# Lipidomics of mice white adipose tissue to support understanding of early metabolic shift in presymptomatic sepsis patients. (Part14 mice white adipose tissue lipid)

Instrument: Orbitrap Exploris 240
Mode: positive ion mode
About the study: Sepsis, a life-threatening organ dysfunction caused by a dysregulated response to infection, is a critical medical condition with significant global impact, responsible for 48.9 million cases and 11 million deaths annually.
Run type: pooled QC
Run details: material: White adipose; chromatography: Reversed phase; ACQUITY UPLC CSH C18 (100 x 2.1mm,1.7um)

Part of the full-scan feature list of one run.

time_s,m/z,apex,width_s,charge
43,613.351,7.1e6,3,1
43,267.001,5.0e6,4,-
43,299.062,2.5e6,3,-
43,308.028,1.7e6,3,-
43,583.377,1.7e6,3,-
43,272.060,1.4e6,3,-
44,619.284,4.0e6,3,-
44,299.121,8.2e6,4,1
44,867.372,5.4e6,2,1
44,446.254,4.0e6,5,-
44,219.095,3.5e6,5,-
44,587.312,2.2e6,3,-
44,627.385,1.3e6,3,-
44,540.362,1.1e6,5,-
45,502.316,7.4e6,4,1
45,851.398,4.8e6,3,1
45,516.332,4.1e6,4,1
45,473.264,2.7e6,3,-
45,277.107,2.1e6,3,-
45,483.248,1.6e6,3,-
45,279.123,1.5e6,5,-
46,223.064,4.9e6,4,-
46,664.323,1.6e6,3,-
46,514.297,1.3e6,5,-
46,297.133,9.6e5,5,-
46,585.339,8.9e5,5,-
46,443.206,1.2e6,2,-
46,315.123,8.0e5,3,-
47,228.269,5.6e6,3,-
47,348.181,1.2e6,3,-
47,530.311,9.7e5,3,-
47,458.290,9.7e5,3,-
48,331.154,1.8e6,3,-
48,385.201,7.8e5,3,-
48,272.258,7.7e5,3,-
48,281.111,1.2e6,6,-
48,499.304,1.1e6,4,-
48,429.227,1.0e6,3,-
48,724.966,1.0e6,3,-
49,390.219,4.2e6,3,1
49,219.187,2.5e6,3,1
49,373.080,1.9e6,6,-
49,436.149,1.4e6,5,-
49,413.073,1.2e6,5,1
50,214.253,2.2e6,3,-
50,288.290,1.4e6,5,1
51,472.307,9.8e5,3,1
52,245.111,8.2e6,3,1
52,283.030,6.4e5,6,1
52,470.290,4.9e6,3,1
52,567.364,1.9e6,4,1
52,414.228,1.3e6,3,-
52,452.322,8.3e5,4,1
52,533.285,7.4e5,3,1
52,304.300,7.1e5,5,1
52,792.568,6.4e5,5,1
53,297.082,5.4e6,4,-
53,299.062,4.1e6,6,-
53,225.043,3.0e6,4,-
53,224.062,2.2e6,4,1
53,225.060,1.9e6,3,-
53,281.051,1.2e6,4,-
53,399.045,1.1e6,3,1
53,300.061,1.0e6,4,-
53,748.542,1.0e6,5,1
53,337.075,9.0e5,5,1
53,227.022,8.6e5,4,-
53,299.078,7.7e5,4,-
53,530.348,6.4e5,4,1
54,506.267,4.7e6,3,1
54,266.150,3.6e6,3,1
54,433.178,3.3e6,3,1
54,210.087,3.2e6,3,1
54,298.082,1.3e6,3,-
54,704.516,1.3e6,5,1
54,640.393,1.1e6,7,1
54,315.093,8.7e5,4,1
54,478.235,6.8e5,3,1
54,450.204,6.6e5,3,1
54,660.489,1.8e6,5,1
55,616.463,1.9e6,5,1
55,388.212,1.0e6,3,1
55,365.136,9.9e5,3,1
55,416.243,7.0e5,3,1
55,343.154,6.6e5,3,1
55,572.437,2.1e6,5,1
57,528.411,2.3e6,5,1
57,518.324,1.5e6,5,1
57,484.384,2.3e6,5,1
57,323.219,1.6e6,3,1
57,301.237,1.1e6,3,1
58,806.583,7.5e5,5,1
59,440.358,1.9e6,9,1
59,762.557,1.2e6,5,1
59,302.305,8.6e5,4,1
59,718.531,1.7e6,5,1
59,429.089,1.6e6,9,1
59,447.099,1.6e6,8,1
59,224.128,8.8e5,37,1
59,503.114,6.8e5,5,1
60,568.340,4.4e6,5,1
60,396.332,1.4e6,5,-
60,442.295,1.3e6,3,1
60,372.311,9.1e5,5,1
61,674.505,2.1e6,5,1
61,325.236,7.7e5,5,1
61,630.479,2.2e6,6,1
61,850.542,1.6e6,7,1
61,293.211,6.6e5,5,1
62,526.293,1.9e6,3,1
62,355.203,7.9e5,3,-
63,544.340,7.9e6,5,1
63,357.049,2.6e6,3,1
63,586.453,2.3e6,5,1
63,510.168,1.4e6,10,1
63,359.028,8.0e5,9,-
63,781.982,6.2e5,5,2
63,494.324,2.3e6,7,1
63,355.284,1.4e6,4,-
63,375.060,9.3e5,2,-
63,487.092,8.2e5,11,1
64,542.426,2.5e6,5,1
64,228.021,1.5e6,4,-
64,267.036,8.4e5,5,-
64,268.264,6.3e5,3,-
65,248.059,8.5e6,4,-
65,282.050,7.8e6,4,-
65,207.032,6.5e6,3,-
65,283.047,4.8e6,3,1
65,226.042,4.3e6,3,-
65,322.078,3.7e6,3,1
65,283.030,3.5e6,4,-
65,227.040,3.2e6,4,-
65,406.138,3.2e6,4,1
65,498.400,3.0e6,4,1
65,341.109,2.8e6,3,1
65,250.038,2.6e6,4,-
65,229.001,2.5e6,4,-
65,393.105,2.0e6,4,-
65,203.086,1.8e6,5,-
65,209.102,1.5e6,3,-
65,473.064,1.5e6,3,1
65,301.077,1.2e6,5,-
65,397.097,1.2e6,3,-
65,249.058,1.0e6,5,-
65,554.287,9.8e5,2,-
65,415.108,9.4e5,5,-
65,285.010,8.5e5,3,-
65,250.056,8.1e5,3,-
65,546.355,8.0e5,2,-
65,209.012,7.9e5,5,-
65,455.101,7.5e5,5,-
65,379.305,7.1e5,5,-
65,339.093,6.9e5,3,-
65,303.055,6.9e5,4,-
65,284.030,6.6e5,5,-
65,227.450,6.5e5,4,-
65,267.000,6.4e5,4,-
65,427.068,8.4e6,6,1
65,502.293,2.4e6,3,-
65,448.185,1.4e6,5,1
65,229.019,9.5e5,5,-
65,476.337,7.7e5,5,-
65,208.032,7.5e5,4,-
65,614.448,6.7e5,5,-
65,876.302,6.5e5,4,-
66,564.296,1.4e6,3,-
66,620.359,1.2e6,3,-
66,403.248,1.2e6,3,-
66,874.092,9.3e5,3,-
66,420.154,8.3e5,6,1
66,375.096,6.3e5,5,-
67,454.374,2.5e6,5,1
67,335.279,1.5e6,4,-
67,732.547,8.2e5,4,-
67,424.342,1.6e6,4,1
67,478.293,7.1e5,3,-
68,410.348,2.0e6,5,1
68,291.253,1.1e6,2,-
68,530.288,9.7e5,3,1
68,688.521,8.0e5,5,1
69,349.295,1.3e6,5,1
69,366.321,6.9e5,5,1
69,482.324,6.3e5,3,1
70,400.415,2.3e6,3,1
70,644.495,8.6e5,5,1
70,600.468,8.8e5,6,1
71,318.300,6.4e5,3,1
71,305.269,6.2e5,5,1
72,556.442,1.0e6,5,1
72,539.128,8.4e5,4,1
73,512.416,9.8e5,5,1
74,521.118,2.3e6,5,1
74,584.187,1.3e6,6,-
74,561.111,7.1e5,5,1
74,282.279,5.8e6,4,1
74,300.290,3.5e6,4,1
75,556.155,9.8e5,4,1
75,458.348,9.2e5,4,1
76,468.389,8.5e5,7,1
